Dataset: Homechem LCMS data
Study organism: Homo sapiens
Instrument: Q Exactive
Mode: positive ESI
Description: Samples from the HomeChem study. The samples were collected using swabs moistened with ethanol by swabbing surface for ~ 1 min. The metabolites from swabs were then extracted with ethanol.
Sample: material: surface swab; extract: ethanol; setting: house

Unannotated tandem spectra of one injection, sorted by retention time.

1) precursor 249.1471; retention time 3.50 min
(81.0700, 9)
(93.0699, 9)
(95.0856, 9)
(105.0698, 11)
(107.0855, 13)
(109.0648, 15)
(109.1012, 14)
(111.0805, 9)
(119.0855, 10)
(121.0648, 13)
(121.1011, 11)
(123.0803, 8)
(131.0855, 14)
(133.1011, 15)
(135.0804, 9)
(145.1011, 15)
(147.1167, 10)
(149.0960, 8)
(159.0806, 10)
(161.0961, 10)
(163.1117, 18)
(171.1168, 11)
(173.0963, 9)
(173.1325, 8)
(189.1276, 15)
(191.1063, 16)
(231.1379, 14)
(249.1468, 100)

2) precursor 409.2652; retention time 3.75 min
(85.0647, 53)
(93.0697, 66)
(95.0492, 69)
(95.0853, 45)
(97.0648, 52)
(99.0440, 86)
(107.0855, 79)
(109.0647, 80)
(109.1010, 47)
(111.0802, 52)
(119.0856, 52)
(121.0644, 40)
(121.1010, 45)
(123.0803, 84)
(125.0959, 100)
(127.1117, 42)
(133.1011, 49)
(135.0802, 58)
(137.0959, 43)
(145.1007, 43)
(149.0960, 67)
(153.0909, 47)
(159.1172, 40)
(161.0958, 43)
(163.1119, 52)
(165.0905, 44)
(167.0701, 73)
(391.2055, 69)

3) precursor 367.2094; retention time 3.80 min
(79.0543, 6)
(81.0700, 11)
(93.0700, 10)
(95.0491, 7)
(95.0854, 10)
(99.0439, 13)
(105.0698, 7)
(107.0854, 13)
(109.0648, 8)
(109.1011, 7)
(111.0804, 6)
(119.0854, 8)
(121.1009, 6)
(123.0802, 8)
(125.0958, 10)
(133.1011, 7)
(135.0803, 6)
(145.1010, 7)
(149.0960, 7)
(159.1168, 6)
(163.1117, 7)
(165.0895, 9)
(205.1214, 6)
(275.2003, 10)
(307.1873, 10)
(309.1666, 6)
(349.1993, 12)
(367.2115, 100)

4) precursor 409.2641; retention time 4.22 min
(81.0700, 47)
(83.0494, 37)
(93.0698, 61)
(95.0491, 68)
(95.0854, 51)
(97.0646, 45)
(99.0441, 100)
(105.0697, 43)
(107.0855, 91)
(109.0647, 84)
(109.1011, 42)
(111.0802, 44)
(119.0855, 51)
(121.1012, 48)
(123.0803, 69)
(125.0961, 94)
(127.1113, 52)
(133.1011, 50)
(135.0805, 55)
(145.1010, 35)
(149.0958, 61)
(161.0958, 45)
(163.1116, 54)
(205.1222, 47)
(251.1246, 41)
(335.2188, 96)
(363.1758, 52)
(391.2502, 44)

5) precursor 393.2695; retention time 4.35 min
(81.0700, 20)
(93.0699, 32)
(95.0491, 18)
(95.0855, 26)
(99.0439, 37)
(105.0699, 21)
(107.0855, 40)
(109.0647, 33)
(109.1011, 20)
(111.0803, 21)
(119.0856, 26)
(121.1010, 30)
(123.0803, 38)
(125.0959, 36)
(127.1118, 26)
(133.1012, 24)
(135.0802, 32)
(145.1014, 20)
(147.1167, 23)
(149.0961, 30)
(161.0961, 19)
(163.1119, 26)
(205.1222, 34)
(249.1490, 19)
(349.2350, 35)
(375.2130, 20)
(375.2557, 18)
(393.2637, 100)

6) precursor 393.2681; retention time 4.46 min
(81.0701, 43)
(83.0493, 53)
(93.0698, 47)
(95.0491, 47)
(95.0856, 46)
(99.0440, 65)
(107.0855, 67)
(109.0647, 63)
(109.1011, 41)
(121.1010, 43)
(123.0804, 65)
(125.0961, 70)
(127.1116, 90)
(133.1011, 43)
(135.0804, 54)
(137.0960, 42)
(139.0753, 44)
(145.1011, 50)
(147.1166, 42)
(149.0960, 58)
(155.1067, 42)
(159.1169, 39)
(163.1117, 60)
(205.1223, 80)
(223.1325, 49)
(233.1150, 83)
(375.2539, 46)
(393.2637, 100)

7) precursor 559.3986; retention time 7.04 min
(79.0543, 4)
(81.0698, 9)
(85.0652, 5)
(85.0996, 5)
(91.0541, 6)
(93.0699, 8)
(95.0854, 12)
(105.0700, 7)
(107.0853, 12)
(109.1011, 9)
(111.9633, 5)
(119.0855, 6)
(121.1009, 12)
(125.0959, 6)
(131.0849, 8)
(133.1015, 8)
(135.1166, 7)
(137.0963, 6)
(147.1174, 5)
(161.1325, 6)
(167.1055, 5)
(248.7420, 5)
(261.1461, 14)
(284.2680, 7)
(301.8849, 6)
(559.4026, 100)

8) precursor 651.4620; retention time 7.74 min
(81.0698, 49)
(89.0595, 33)
(95.0854, 100)
(97.1012, 37)
(105.0699, 34)
(107.0859, 83)
(119.0855, 55)
(133.0856, 40)
(311.2937, 37)
(472.7827, 40)
(589.6884, 38)
(633.4395, 45)

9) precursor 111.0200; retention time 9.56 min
(88.0042, 100)
(97.0095, 65)
(106.0147, 3)
